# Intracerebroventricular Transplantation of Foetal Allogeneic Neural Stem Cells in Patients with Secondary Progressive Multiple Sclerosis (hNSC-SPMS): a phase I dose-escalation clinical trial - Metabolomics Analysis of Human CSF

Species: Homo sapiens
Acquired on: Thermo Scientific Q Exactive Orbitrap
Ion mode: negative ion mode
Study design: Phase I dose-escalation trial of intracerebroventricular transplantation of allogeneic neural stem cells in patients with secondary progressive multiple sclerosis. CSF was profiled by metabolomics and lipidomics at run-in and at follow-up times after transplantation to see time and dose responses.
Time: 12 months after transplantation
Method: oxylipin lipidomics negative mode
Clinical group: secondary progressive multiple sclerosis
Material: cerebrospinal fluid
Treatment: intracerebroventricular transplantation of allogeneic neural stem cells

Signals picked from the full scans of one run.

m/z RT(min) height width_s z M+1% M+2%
146.9820 5.56 4.0e4 15 - - -
739.0878 5.56 1.8e5 2 1 60 44
557.0597 5.56 1.7e5 3 1 41 66
785.0926 5.56 9.3e4 3 1 54 49
723.1279 5.56 7.7e4 3 1 57 -
649.0354 5.56 6.3e4 2 - - -
589.0706 5.56 2.1e4 1 - - -
761.1327 5.57 2.8e5 3 1 74 48
490.9968 5.57 2.6e5 2 1 45 26
734.0962 5.57 1.4e5 2 1 66 40
446.0851 5.57 1.4e5 2 - - -
457.3173 5.57 9.3e4 2 1 29 -
775.1477 5.57 5.7e4 2 1 65 39
755.1329 5.57 5.6e4 3 1 39 -
163.0605 5.57 4.9e4 2 - - -
759.1150 5.57 4.4e4 3 1 77 -
641.1074 5.57 4.2e4 3 1 59 42
775.1843 5.57 3.6e4 3 1 70 50
525.0789 5.57 3.4e4 2 - - -
740.1218 5.57 3.3e4 2 1 61 59
627.0557 5.57 3.3e4 3 - - -
388.0977 5.57 2.5e4 3 - - -
463.0958 5.57 2.1e4 1 - - -
473.3061 5.57 1.0e5 2 1 29 -
657.0471 5.57 7.5e4 3 1 52 51
611.1149 5.57 6.2e4 4 1 49 38
480.3098 5.57 3.7e4 2 - - -
242.1759 5.58 5.6e4 2 - - -
475.1601 5.58 3.6e4 2 - - -
257.1758 5.58 3.0e4 3 - - -
429.1952 5.59 5.0e4 2 - - -
185.1176 5.59 4.3e4 16 - - -
199.1333 5.59 3.8e4 16 - - -
173.1174 5.59 2.6e4 16 - - -
185.0812 5.59 2.1e4 3 - - -
493.0695 5.59 2.5e5 3 1 38 -
537.1140 5.59 1.9e5 3 1 47 31
473.2821 5.59 1.7e5 4 - - -
375.0245 5.59 1.4e5 4 1 28 19
256.2362 5.59 9.7e4 3 - - -
509.0102 5.59 8.9e4 2 1 42 -
463.2342 5.59 5.6e4 16 - - -
470.1981 5.59 5.3e4 2 - - -
451.0589 5.59 5.0e4 2 - - -
421.0301 5.59 4.7e4 2 - - -
474.1920 5.59 4.1e4 2 - - -
627.1467 5.59 3.8e4 1 1 57 -
519.1036 5.59 3.7e4 2 - - -
583.1192 5.59 3.6e4 1 - - -
505.1497 5.59 3.2e4 2 - - -
613.5416 5.59 2.4e4 2 - - -
538.1855 5.59 2.1e4 2 - - -
645.0662 5.59 2.1e4 2 - - -
269.2123 5.60 8.3e4 18 - - -
407.2652 5.60 7.7e4 2 1 22 -
573.0906 5.60 5.8e4 2 1 49 59
383.1026 5.60 4.1e4 1 - - -
504.1508 5.60 3.5e4 2 - - -
506.1505 5.60 2.8e4 1 - - -
501.1512 5.60 2.8e4 2 - - -
668.5367 5.60 2.8e4 2 - - -
473.1595 5.60 2.8e4 2 1 49 -
469.1614 5.60 2.1e4 2 - - -
157.0860 5.60 4.7e4 17 - - -
227.1650 5.60 2.7e4 9 - - -
303.2330 5.61 8.1e4 1 - - -
339.2538 5.61 5.3e4 1 - - -
191.0190 5.61 1.0e5 9 - - -
375.0596 5.61 8.1e4 3 - - -
283.2643 5.62 3.0e5 4 1 22 -
639.1275 5.62 1.8e5 2 - - -
432.1230 5.62 1.0e5 2 - - -
120.9417 5.62 7.8e4 3 - - -
565.1643 5.62 3.2e5 4 1 52 -
281.0159 5.62 2.9e5 2 - - -
549.1309 5.62 2.7e5 3 1 55 -
525.1113 5.62 2.3e5 3 - - -
339.0021 5.62 2.1e5 3 1 31 -
431.1237 5.62 1.9e5 2 - - -
560.1489 5.62 1.9e5 3 - - -
208.9758 5.62 1.8e5 2 - - -
240.0636 5.62 1.8e5 2 - - -
643.0859 5.62 1.7e5 2 - - -
115.4046 5.62 1.7e5 3 - - -
139.0059 5.62 1.6e5 5 - - -
653.0893 5.62 1.4e5 2 - - -
338.9885 5.62 1.1e5 2 - - -
419.0516 5.62 1.1e5 4 - - -
579.1796 5.62 1.0e5 4 - - -
546.1313 5.62 9.8e4 2 - - -
120.9595 5.62 7.3e4 3 - - -
117.9274 5.62 6.9e4 12 - - -
241.2170 5.62 6.1e4 4 - - -
112.9843 5.63 2.8e5 6 - - -
529.1040 5.63 2.1e5 3 - - -
120.8255 5.63 1.7e5 3 - - -
461.3975 5.63 1.6e5 3 - - -
538.1319 5.63 1.5e5 3 - - -
127.0500 5.63 1.1e5 7 - - -
489.2786 5.63 9.6e4 3 - - -
226.9865 5.63 9.2e4 3 - - -
633.0572 5.63 2.2e5 2 - - -
393.0701 5.63 1.8e5 2 - - -
635.0553 5.63 1.6e5 1 - - -
301.0056 5.63 1.2e5 2 - - -
448.0827 5.63 1.1e5 2 - - -
530.1352 5.63 9.6e4 2 - - -
355.0330 5.63 9.5e4 3 - - -
103.0386 5.63 9.1e4 5 - - -
567.1609 5.64 1.1e5 4 - - -
449.0448 5.65 1.7e5 2 - - -
525.0772 5.65 8.7e4 2 - - -
612.1343 5.66 2.2e5 2 - - -
537.1329 5.66 1.9e5 4 - - -
613.1302 5.66 1.8e5 2 1 30 -
491.0907 5.66 1.2e5 2 - - -
513.1178 5.66 1.2e5 2 - - -
495.0484 5.66 9.5e4 3 - - -
195.0143 5.66 5.7e4 4 - - -
269.2121 5.66 4.3e4 4 - - -
505.9414 5.67 1.4e5 1 - - -
725.0863 5.67 3.3e5 1 1 53 74
509.0104 5.67 1.5e5 2 - - -
265.1478 5.67 4.6e4 6 - - -
367.2641 5.68 7.5e4 1 - - -
418.9591 5.68 5.5e4 2 - - -
106.0394 5.68 4.0e4 2 - - -
433.1031 5.68 3.3e5 2 - - -
164.8201 5.68 3.0e5 3 - - -
315.0575 5.68 2.9e5 2 1 19 15
300.0431 5.68 2.7e5 2 - - -
421.1867 5.68 2.6e5 4 1 23 -
672.1483 5.68 2.1e5 2 1 42 -
167.0192 5.68 2.0e5 3 - - -
707.0764 5.68 2.0e5 2 1 64 89
136.0467 5.68 1.9e5 2 - - -
581.0496 5.68 1.4e5 2 - - -
717.1056 5.68 1.4e5 2 1 39 -
210.0658 5.68 1.3e5 2 - - -
301.0410 5.68 1.2e5 2 - - -
582.0501 5.68 1.2e5 1 - - -
137.0440 5.68 1.2e5 2 - - -
241.0389 5.68 1.1e5 2 - - -
222.6787 5.68 9.7e4 3 - - -
391.2525 5.68 9.4e4 2 - - -
238.6717 5.68 9.4e4 3 - - -
490.9986 5.68 8.8e4 2 - - -
150.9878 5.68 8.8e4 2 - - -
283.0859 5.68 8.3e4 2 - - -
583.0492 5.68 7.7e4 3 - - -
734.0958 5.68 6.8e4 2 - - -
227.0217 5.68 6.3e4 2 - - -
583.0273 5.68 5.6e4 3 - - -
713.2014 5.68 5.1e4 3 - - -
379.2687 5.68 4.6e4 6 - - -
187.0968 5.68 4.4e4 3 - - -
412.3076 5.68 3.8e4 2 - - -
101.9324 5.68 3.7e4 2 - - -
131.0701 5.68 3.5e4 3 - - -
699.1864 5.69 2.5e5 3 1 65 56
285.0649 5.69 1.7e5 2 - - -
225.0072 5.69 1.4e5 3 - - -
243.0531 5.69 9.2e4 2 - - -
133.0678 5.69 9.0e4 2 - - -
169.0337 5.69 8.4e4 2 - - -
358.9930 5.69 7.4e4 4 - - -
222.6834 5.69 5.2e4 3 - - -
435.0997 5.69 5.0e4 2 - - -
311.2015 5.69 3.7e4 3 - - -
118.9611 5.69 3.4e4 2 - - -
130.0398 5.69 8.0e4 3 - - -
499.3644 5.69 6.2e4 4 - - -
361.0804 5.69 5.4e4 3 - - -
653.4259 5.69 4.1e4 2 - - -
164.8171 5.70 1.9e5 3 - - -
312.4966 5.70 1.9e5 3 - - -
312.5064 5.70 1.6e5 2 - - -
211.0458 5.70 1.3e5 2 - - -
239.4454 5.70 1.2e5 2 - - -
223.3755 5.70 1.1e5 2 - - -
434.1040 5.70 7.6e4 2 - - -
656.9127 5.70 7.3e4 3 1 66 -
297.5817 5.70 7.3e4 2 - - -
378.2762 5.70 7.2e4 6 - - -
312.1721 5.70 5.8e4 4 - - -
702.1849 5.70 5.0e4 2 - - -
339.2539 5.70 5.0e4 5 - - -
238.6770 5.70 4.8e4 2 - - -
296.5104 5.70 3.2e4 3 - - -
117.9273 5.70 2.7e4 3 - - -
746.1191 5.70 5.8e4 5 - - -
299.2587 5.70 3.1e4 1 - - -
511.2338 5.70 2.4e4 3 - - -
747.1184 5.71 6.4e4 2 - - -
781.0948 5.71 2.5e4 1 - - -
521.1372 5.73 1.7e5 2 1 50 31
449.3122 5.73 2.7e4 3 - - -
195.0768 5.73 2.4e4 3 - - -
796.1486 5.73 1.9e5 2 - - -
613.0759 5.73 1.8e5 2 1 54 36
